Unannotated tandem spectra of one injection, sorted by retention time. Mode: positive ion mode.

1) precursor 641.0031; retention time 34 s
517.9998;59,
540.0009;78,
582.0154;64,
602.0237;1000,
603.0192;163

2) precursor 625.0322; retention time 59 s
475.9930;21,
477.9890;37,
540.0061;102,
558.0156;33,
622.0295;1000,
623.0326;177

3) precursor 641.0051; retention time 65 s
518.0034;78,
540.0057;66,
582.0231;84,
602.0211;1000,
603.0266;126,
622.0325;61,
637.9653;64,
640.9995;79

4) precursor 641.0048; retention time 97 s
517.9945;68,
540.0015;88,
582.0106;60,
602.0224;1000,
603.0276;199,
641.0009;81

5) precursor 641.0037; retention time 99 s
455.9893;71,
538.0147;64,
540.0113;45,
582.0129;116,
601.9534;58,
602.0223;1000,
603.0317;177,
604.0347;56,
637.9783;56,
641.0050;44

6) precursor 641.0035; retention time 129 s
317.9963;40,
518.0051;58,
540.0056;58,
562.0109;69,
582.0165;115,
602.0206;1000,
603.0307;156,
622.0252;56,
637.9730;64,
640.9990;57

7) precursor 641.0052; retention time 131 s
539.9938;72,
542.0010;48,
562.0170;68,
582.0164;138,
602.0213;1000,
603.0266;203,
622.0144;65,
637.9726;74,
640.9995;61

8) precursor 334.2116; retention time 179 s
86.0617;31,
96.0797;34,
98.0604;123,
124.0750;529,
125.0748;31,
164.1052;1000,
165.1114;83,
209.1267;46,
249.1564;62

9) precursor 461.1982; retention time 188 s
459.1045;32,
459.1815;448,
461.1983;1000

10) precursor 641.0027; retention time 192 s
538.0151;61,
540.0064;64,
582.0167;81,
602.0210;1000,
603.0239;182,
622.0302;68,
637.9600;55

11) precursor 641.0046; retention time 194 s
185.1641;52,
455.9871;45,
488.2832;35,
538.0122;58,
540.0035;66,
582.0101;53,
602.0211;1000,
603.0316;166,
622.0356;73,
637.9756;53

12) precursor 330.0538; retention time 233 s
92.0483;175,
108.0438;700,
127.0507;213,
140.0131;92,
154.0602;426,
156.0096;484,
156.0748;1000,
170.0546;106,
173.0581;201,
177.0496;84,
202.0348;85,
202.1081;107,
212.0331;103,
213.9905;109,
214.0865;174,
218.0221;92,
230.0423;319,
231.9934;176,
245.1012;236,
248.0556;242,
250.0026;128,
288.0660;83,
306.0626;150,
311.0788;405,
324.0687;136

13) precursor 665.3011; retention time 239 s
475.2162;40,
540.0084;34,
602.0215;38,
621.9403;30,
622.0276;313,
623.0289;60,
665.3002;1000

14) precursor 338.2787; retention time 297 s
97.0769;13,
116.0701;55,
125.1084;17,
142.0841;46,
153.1249;18,
154.1337;79,
166.1341;92,
226.1139;17,
226.1533;523,
227.1553;54,
228.1956;20,
338.2791;1000

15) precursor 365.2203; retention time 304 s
224.9333;51,
363.1994;110,
365.2197;1000

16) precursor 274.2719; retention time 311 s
58.9644;48,
84.9610;71,
88.0784;68,
106.0877;102,
133.0670;88,
170.9639;50,
230.2465;87,
234.9504;61,
256.2639;194,
274.2735;1000

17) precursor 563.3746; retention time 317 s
104.1074;33,
184.0736;153,
542.3204;37,
563.3760;1000

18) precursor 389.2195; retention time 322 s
230.1115;63,
304.8969;57,
370.8759;48,
389.2214;1000

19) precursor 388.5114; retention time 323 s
250.9352;804,
297.4888;1000

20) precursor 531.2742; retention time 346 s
107.0857;26,
118.0839;25,
119.0853;1000,
120.0887;116,
129.0544;26,
133.0643;131,
135.0783;44,
263.1269;100

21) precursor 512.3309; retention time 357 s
86.1010;48,
104.1071;145,
119.0874;47,
124.9987;71,
184.0728;1000,
329.2774;45,
512.3340;128

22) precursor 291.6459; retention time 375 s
86.0983;121,
91.0560;101,
104.1080;532,
112.9917;188,
119.0868;84,
124.9994;274,
131.0011;117,
136.9300;164,
139.0288;137,
149.0109;174,
154.9427;119,
162.9461;95,
166.0644;66,
167.0193;82,
172.9511;162,
180.9594;179,
184.0719;1000,
185.0733;69,
190.9609;73,
192.9571;69,
198.9662;258,
210.9663;98,
216.9771;386,
228.9787;193,
247.0024;63

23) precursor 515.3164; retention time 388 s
86.0972;78,
104.1070;364,
146.9806;224,
240.1307;32,
313.2730;245,
459.1859;35,
459.2478;1000,
460.2475;120,
461.2548;28,
478.3229;29

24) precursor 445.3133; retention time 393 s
81.0726;18,
85.0290;33,
107.0842;15,
119.0865;17,
121.1006;21,
144.0993;29,
147.1158;13,
437.1778;14,
445.3139;1000

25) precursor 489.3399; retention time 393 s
102.0915;31,
269.2466;153,
419.1778;69,
437.1899;29,
489.3414;1000

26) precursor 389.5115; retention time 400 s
88.0754;46,
114.0905;124,
132.1011;794,
133.1035;76,
150.1109;77,
283.2619;1000,
284.2654;113

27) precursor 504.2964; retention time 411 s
102.0912;98,
283.2622;1000,
284.2666;233,
285.2670;22,
380.3128;90,
504.2959;276

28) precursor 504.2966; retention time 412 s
102.0910;104,
222.0384;20,
283.2625;1000,
284.2655;210,
380.3128;60,
504.2959;241

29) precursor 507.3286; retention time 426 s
184.0706;60,
309.2744;107,
311.2922;543,
312.2943;226,
367.3179;145,
504.4223;108,
505.4271;57,
507.3290;1000

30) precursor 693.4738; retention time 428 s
184.0724;552,
185.0750;30,
511.3595;19,
513.3481;17,
637.3610;18,
693.4778;1000

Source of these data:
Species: Mus musculus
Instrument: impact
Preparation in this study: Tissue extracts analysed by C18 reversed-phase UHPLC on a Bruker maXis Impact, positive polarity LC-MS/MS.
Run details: method: C18 RP-UHPLC positive maXis Impact; material: cervix
Accession: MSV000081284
